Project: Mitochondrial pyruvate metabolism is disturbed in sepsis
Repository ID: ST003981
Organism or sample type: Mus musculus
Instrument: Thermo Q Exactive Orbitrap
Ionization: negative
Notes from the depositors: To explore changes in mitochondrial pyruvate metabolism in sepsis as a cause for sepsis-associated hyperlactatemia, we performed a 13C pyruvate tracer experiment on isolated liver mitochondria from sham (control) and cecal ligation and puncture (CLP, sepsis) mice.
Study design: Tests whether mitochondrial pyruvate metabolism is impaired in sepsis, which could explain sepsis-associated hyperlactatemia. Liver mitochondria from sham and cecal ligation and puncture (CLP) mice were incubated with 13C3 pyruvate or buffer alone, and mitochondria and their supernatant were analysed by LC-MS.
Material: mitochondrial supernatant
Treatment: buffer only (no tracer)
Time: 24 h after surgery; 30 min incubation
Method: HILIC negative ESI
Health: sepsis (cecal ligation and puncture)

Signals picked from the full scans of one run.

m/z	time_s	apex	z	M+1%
540.401	1895	3.3e5	-	-
437.374	1895	3.1e5	-	-
458.367	1896	9.0e5	-	-
469.364	1897	2.6e6	1	28
414.313	1897	1.1e6	-	-
430.364	1897	6.1e5	-	-
445.319	1898	4.8e5	-	-
378.336	1899	7.6e6	1	26
457.363	1899	3.3e6	-	-
424.342	1899	1.6e6	1	31
578.490	1899	6.6e5	-	-
212.070	1899	6.0e5	-	-
841.576	1899	4.4e5	-	-
465.405	1899	3.6e5	-	-
525.427	1899	3.3e5	-	-
416.310	1899	3.3e5	-	-
283.238	1899	1.0e6	-	-
267.232	1900	4.4e5	-	-
509.359	1900	3.5e5	-	-
354.310	1901	4.7e5	-	-
367.295	1901	3.7e5	-	-
482.404	1902	3.8e5	-	-
388.305	1903	3.7e5	-	-
500.406	1903	3.5e5	-	-
455.384	1904	8.3e6	1	28
212.080	1904	4.8e5	-	-
460.382	1904	3.6e5	-	-
220.206	1905	6.3e5	-	-
413.289	1905	4.0e5	-	-
410.326	1905	3.4e5	-	-
268.246	1905	3.2e5	-	-
414.332	1905	7.9e5	1	25
696.314	1905	7.0e5	-	-
470.396	1905	4.7e5	-	-
238.217	1906	7.8e5	-	-
311.294	1906	3.9e5	-	-
314.268	1907	4.3e5	-	-
695.311	1907	1.9e6	-	-
431.340	1907	5.3e5	-	-
212.080	1910	4.9e5	-	-
